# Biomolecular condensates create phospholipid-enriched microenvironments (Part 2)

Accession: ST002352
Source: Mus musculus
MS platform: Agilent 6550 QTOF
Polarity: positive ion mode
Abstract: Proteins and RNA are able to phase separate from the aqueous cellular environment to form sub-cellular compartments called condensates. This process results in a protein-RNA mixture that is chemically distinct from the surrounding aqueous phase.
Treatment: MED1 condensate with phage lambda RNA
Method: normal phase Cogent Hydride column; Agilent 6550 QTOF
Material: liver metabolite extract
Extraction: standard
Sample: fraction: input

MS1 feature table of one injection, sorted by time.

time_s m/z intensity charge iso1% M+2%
122 346.3 3.1e4 - - -
122 230.2 3.1e4 - - -
122 287.2 2.9e4 - - -
122 374.3 2.8e4 - - -
122 342.3 2.7e4 - - -
122 301.2 2.2e4 - - -
122 273.2 2.1e4 - - -
122 318.2 2.1e4 - - -
122 288.2 2.1e4 - - -
122 267.2 2.1e4 - - -
122 383.3 2.0e4 - - -
122 430.4 1.4e4 - - -
122 309.2 1.4e4 - - -
123 272.2 3.2e4 - - -
123 420.3 3.0e4 - - -
123 369.3 2.9e4 - - -
123 332.2 2.6e4 - - -
123 225.1 2.6e4 - - -
123 237.2 2.2e4 - - -
123 291.2 2.0e4 - - -
123 216.2 2.0e4 - - -
123 414.4 1.8e4 - - -
123 185.1 1.7e4 - - -
123 384.3 1.7e4 - - -
123 267.2 1.7e4 - - -
124 341.3 3.4e4 - - -
124 370.3 3.0e4 - - -
124 360.3 2.9e4 - - -
124 273.2 2.3e4 - - -
124 274.2 2.1e4 - - -
124 400.3 2.0e4 - - -
124 788.6 1.9e4 - - -
124 179.1 1.5e4 - - -
124 399.3 1.5e4 - - -
124 367.4 1.4e4 - - -
125 237.1 3.1e4 - - -
125 314.3 2.9e4 - - -
125 344.3 2.8e4 - - -
125 259.2 1.7e4 - - -
125 242.2 1.6e4 - - -
126 225.2 2.1e4 - - -
126 279.2 1.4e4 - - -
127 258.2 2.8e4 - - -
127 237.2 2.2e4 - - -
127 351.2 2.1e4 - - -
127 416.3 2.0e4 - - -
127 186.1 1.7e4 - - -
127 202.1 1.6e4 - - -
128 570.5 3.4e4 1 36 -
128 270.2 1.9e4 - - -
128 610.1 1.2e4 - - -
128 688.5 1.2e4 - - -
129 355.3 2.7e4 - - -
129 216.2 1.9e4 - - -
129 155.1 1.3e4 - - -
131 258.2 2.7e4 - - -
131 232.2 1.9e4 - - -
131 153.1 1.6e4 - - -
131 394.4 1.5e4 - - -
133 209.2 2.8e4 - - -
134 245.2 2.1e4 - - -
135 122.1 1.6e4 - - -
137 245.2 2.1e4 - - -
137 234.1 1.5e4 - - -
138 561.1 1.8e4 - - -
138 251.2 1.7e4 - - -
140 202.1 3.0e4 - - -
140 286.2 2.2e4 - - -
140 328.3 2.2e4 - - -
140 270.3 1.6e4 - - -
141 300.2 2.4e4 - - -
142 161.1 1.8e4 - - -
143 136.1 2.8e4 - - -
143 176.1 2.1e4 - - -
145 199.2 2.4e4 - - -
147 188.1 1.8e4 - - -
148 832.6 1.8e4 - - -
149 111.1 1.7e4 - - -
153 172.1 3.0e4 - - -
153 902.2 2.1e4 - - -
153 153.1 2.0e4 - - -
154 475.2 1.8e4 - - -
155 147.1 2.6e4 - - -
155 772.6 1.8e4 - - -
155 439.1 1.7e4 - - -
155 468.1 1.7e4 - - -
156 785.5 1.6e4 - - -
160 904.7 3.0e4 1 61 -
161 272.2 1.8e4 - - -
161 228.2 1.7e4 - - -
161 383.3 1.7e4 - - -
162 790.6 2.9e4 - - -
162 215.1 1.7e4 - - -
162 318.2 1.7e4 - - -
163 287.2 2.7e4 - - -
163 167.1 2.3e4 - - -
163 273.2 2.1e4 - - -
164 370.3 1.6e4 - - -
165 702.5 2.9e4 - - -
165 637.3 1.8e4 - - -
165 270.3 1.7e4 - - -
166 315.3 3.3e4 - - -
166 301.2 3.2e4 - - -
166 325.3 3.2e4 - - -
166 162.1 2.9e4 - - -
166 125.1 2.6e4 - - -
166 253.2 1.9e4 - - -
166 232.2 1.9e4 - - -
166 197.1 1.9e4 - - -
166 316.1 1.8e4 - - -
166 329.3 2.7e4 - - -
166 253.2 2.1e4 - - -
166 655.3 2.0e4 - - -
166 169.1 1.7e4 - - -
168 259.2 2.2e4 - - -
168 372.3 2.0e4 - - -
168 267.2 1.9e4 - - -
168 259.2 1.8e4 - - -
168 386.3 1.7e4 - - -
168 343.3 2.8e4 - - -
168 216.2 2.4e4 - - -
168 357.3 2.3e4 - - -
168 183.1 2.1e4 - - -
168 316.2 2.0e4 - - -
168 388.3 2.0e4 - - -
168 272.2 1.9e4 - - -
168 111.0 1.9e4 - - -
168 229.2 1.6e4 - - -
170 276.2 2.5e4 - - -
170 225.1 2.4e4 - - -
170 149.0 2.3e4 - - -
170 374.3 2.3e4 - - -
170 286.2 2.2e4 - - -
170 168.1 1.9e4 - - -
170 200.1 1.9e4 - - -
170 288.2 1.9e4 - - -
170 356.3 1.8e4 - - -
170 402.3 1.7e4 - - -
170 367.3 1.7e4 - - -
170 311.3 3.0e4 - - -
170 260.2 2.8e4 - - -
170 300.3 2.3e4 - - -
170 225.2 2.0e4 - - -
170 302.2 1.9e4 - - -
170 239.2 1.9e4 - - -
170 109.1 1.9e4 - - -
170 202.1 1.7e4 - - -
171 315.2 3.5e4 - - -
171 432.2 2.6e4 - - -
171 97.1 2.1e4 - - -
171 237.2 2.0e4 - - -
171 416.2 1.9e4 - - -
171 251.2 1.8e4 - - -
171 274.2 1.8e4 - - -
171 816.6 1.7e4 - - -
172 86.1 2.7e4 - - -
172 342.3 2.2e4 - - -
172 185.1 1.8e4 - - -
173 370.3 1.7e4 - - -
175 153.1 3.0e4 - - -
175 325.3 2.4e4 - - -
175 383.4 1.9e4 - - -
175 211.2 1.8e4 - - -
176 315.3 3.4e4 - - -
176 329.3 2.8e4 - - -
180 353.3 1.6e4 - - -
181 218.1 1.9e4 - - -
181 697.3 1.8e4 - - -
181 438.4 1.5e4 - - -
185 948.7 2.7e4 1 53 -
185 345.1 1.9e4 - - -
185 233.1 1.7e4 - - -
186 217.1 2.2e4 - - -
187 834.6 1.7e4 - - -
189 746.6 2.4e4 - - -
191 259.1 1.8e4 - - -
194 860.7 2.2e4 - - -
197 558.1 2.1e4 - - -
198 266.1 3.6e4 - - -
198 342.3 1.7e4 - - -
202 121.1 3.5e4 - - -
202 301.2 2.6e4 - - -
202 315.3 2.6e4 - - -
203 246.2 1.7e4 - - -
205 301.2 2.5e4 - - -
207 266.1 1.8e4 - - -
208 259.1 2.1e4 - - -
215 120.1 2.3e4 - - -
215 174.1 1.8e4 - - -
216 790.6 1.8e4 - - -
221 553.2 3.1e4 - - -
223 232.1 2.0e4 - - -
224 877.2 2.5e4 - - -
244 264.1 3.6e4 - - -
246 198.1 3.1e4 - - -
250 654.3 2.7e4 - - -
273 152.1 3.2e4 - - -
275 241.2 2.7e4 - - -
275 269.2 2.6e4 - - -
283 342.0 2.7e4 - - -
283 296.1 2.5e4 - - -
284 121.1 2.3e4 - - -
285 241.2 3.5e4 - - -
287 609.1 2.7e4 - - -
287 213.2 2.4e4 - - -
287 654.3 2.0e4 - - -
289 353.2 2.4e4 - - -
291 283.2 2.1e4 - - -
293 333.1 3.0e4 - - -
293 255.2 2.6e4 - - -
293 297.3 2.3e4 - - -
293 283.2 2.2e4 - - -
296 255.2 3.0e4 - - -
297 269.2 3.1e4 - - -
297 227.2 3.0e4 - - -
297 285.2 2.4e4 - - -
297 213.2 2.3e4 - - -
297 121.1 2.3e4 - - -
298 61.0 3.3e4 - - -
298 313.3 2.5e4 - - -
315 862.2 3.3e4 - - -
315 168.0 2.5e4 - - -
322 925.2 3.5e4 - - -
328 638.1 3.6e4 - - -
329 333.1 2.8e4 - - -
329 901.2 2.6e4 - - -
400 1043.2 3.2e4 - - -
400 918.2 2.9e4 - - -
401 418.2 3.1e4 - - -
424 418.2 2.7e4 - - -
443 453.3 2.8e4 - - -
445 520.3 3.6e4 - - -
462 541.2 3.6e4 - - -
487 901.2 2.5e4 - - -
489 608.1 3.3e4 - - -
495 608.4 2.6e4 - - -
499 136.1 3.4e4 - - -
509 144.1 2.4e4 - - -
516 374.3 2.4e4 - - -
516 402.3 2.3e4 - - -
516 652.4 2.2e4 - - -
517 546.3 3.0e4 - - -
517 382.1 2.5e4 - - -
517 388.3 2.5e4 - - -
517 391.3 2.0e4 - - -
517 145.1 2.0e4 - - -
518 360.2 2.7e4 - - -
518 399.4 2.4e4 - - -
518 430.3 2.0e4 - - -
519 295.2 2.6e4 - - -
528 360.2 2.6e4 - - -
528 768.4 2.1e4 - - -
528 430.3 1.9e4 - - -
529 546.3 3.2e4 - - -
529 388.3 2.3e4 - - -
529 402.3 2.3e4 - - -
530 322.1 3.4e4 - - -
530 374.3 2.4e4 - - -
530 390.2 2.3e4 - - -
530 416.3 2.1e4 - - -
531 173.1 2.6e4 - - -
531 145.1 2.1e4 - - -
532 830.6 3.2e4 - - -
533 297.1 2.4e4 - - -
534 888.6 2.9e4 - - -
535 177.1 2.2e4 - - -
537 470.1 3.4e4 - - -
538 858.5 2.8e4 - - -
539 174.1 3.1e4 - - -
541 356.1 2.5e4 - - -
542 852.2 2.6e4 - - -
546 238.1 3.1e4 - - -
547 146.0 2.1e4 - - -
547 286.1 1.9e4 - - -
548 172.1 2.5e4 - - -
549 324.1 2.3e4 - - -
550 269.2 2.1e4 - - -
551 732.6 3.6e4 - - -
552 173.1 2.2e4 - - -
552 440.1 1.9e4 - - -
553 734.6 2.6e4 - - -
553 255.2 1.8e4 - - -
554 272.1 2.8e4 - - -
555 332.1 2.8e4 - - -
555 402.3 2.3e4 - - -
556 145.1 1.9e4 - - -
557 402.3 2.7e4 - - -
557 386.3 2.3e4 - - -
557 358.1 2.2e4 - - -
557 388.3 2.2e4 - - -
557 344.2 2.1e4 - - -
557 414.3 2.0e4 - - -
557 444.3 2.0e4 - - -
557 330.2 1.9e4 - - -
557 332.2 1.8e4 - - -
557 260.1 1.8e4 - - -
557 418.3 1.7e4 - - -
557 404.3 1.7e4 - - -
557 428.3 1.6e4 - - -
557 400.3 1.5e4 - - -
557 210.1 1.2e4 - - -
558 532.3 3.4e4 - - -
558 374.3 2.9e4 - - -
558 376.2 2.8e4 - - -
558 196.1 2.6e4 - - -
558 430.3 2.4e4 - - -
558 372.3 2.0e4 - - -
558 374.3 2.0e4 - - -
558 386.3 2.0e4 - - -
558 404.3 1.9e4 - - -
558 418.3 1.9e4 - - -
558 458.3 1.8e4 - - -
558 432.3 1.8e4 - - -
558 446.3 1.6e4 - - -
559 346.2 3.5e4 - - -
559 360.2 3.5e4 - - -
559 754.4 3.4e4 - - -
559 391.3 3.2e4 - - -
559 388.3 2.8e4 - - -
559 430.4 2.7e4 - - -
559 416.3 2.6e4 - - -
559 416.3 2.3e4 - - -
559 444.4 2.2e4 - - -
559 390.2 2.0e4 - - -
559 488.4 1.9e4 - - -
559 372.3 1.8e4 - - -
559 458.4 1.8e4 - - -
559 432.3 1.7e4 - - -
559 414.4 1.6e4 - - -
560 647.1 2.2e4 - - -
560 400.3 1.8e4 - - -
561 255.2 1.9e4 - - -
564 241.2 2.5e4 - - -
564 269.2 2.2e4 - - -
564 703.0 1.8e4 - - -
564 190.1 3.1e4 - - -
564 452.1 1.9e4 - - -
566 206.1 3.3e4 - - -
567 701.0 1.9e4 - - -
569 643.1 1.8e4 - - -
569 297.3 1.5e4 - - -
571 313.3 2.0e4 - - -
571 61.0 2.0e4 - - -
571 299.3 1.8e4 - - -
572 251.0 2.9e4 - - -
572 269.2 2.5e4 - - -
572 255.2 2.4e4 - - -
572 274.1 1.8e4 - - -
572 654.3 1.8e4 - - -
572 283.3 1.7e4 - - -
572 271.2 1.6e4 - - -
572 210.1 1.6e4 - - -
573 177.1 2.9e4 - - -
573 285.2 2.2e4 - - -
573 318.3 1.8e4 - - -
574 176.1 3.1e4 - - -
574 147.1 2.9e4 - - -
574 333.1 2.8e4 - - -
574 241.2 2.6e4 - - -
574 227.2 2.2e4 - - -
575 279.1 3.4e4 - - -
575 268.1 1.9e4 - - -
576 121.1 2.9e4 - - -
576 222.1 2.2e4 - - -
577 134.1 3.6e4 - - -
581 104.1 3.2e4 - - -
581 146.1 3.0e4 - - -
592 89.1 2.8e4 - - -
592 656.1 2.4e4 - - -
594 59.1 3.0e4 - - -
596 641.1 2.5e4 - - -
596 318.3 2.1e4 - - -
600 203.1 2.8e4 - - -
607 703.6 2.5e4 - - -
607 340.1 2.4e4 - - -
608 519.5 2.3e4 - - -
610 131.1 3.6e4 - - -
610 224.1 2.4e4 - - -
610 332.2 1.8e4 - - -
611 503.5 2.4e4 - - -
612 306.1 3.3e4 - - -
612 59.1 2.9e4 - - -
612 261.1 1.7e4 - - -
613 262.2 3.0e4 - - -
614 133.1 2.6e4 - - -
615 351.2 3.0e4 - - -
617 165.1 3.4e4 - - -
617 173.1 3.2e4 - - -
630 173.1 2.6e4 - - -
631 130.1 3.2e4 - - -
631 333.1 2.9e4 - - -
635 497.3 2.5e4 - - -
635 60.0 2.5e4 - - -
635 129.1 2.4e4 - - -
636 351.2 3.3e4 - - -
637 249.1 2.8e4 - - -
645 242.3 2.7e4 - - -
669 130.2 3.1e4 - - -
671 173.0 3.2e4 - - -
671 153.1 3.1e4 - - -
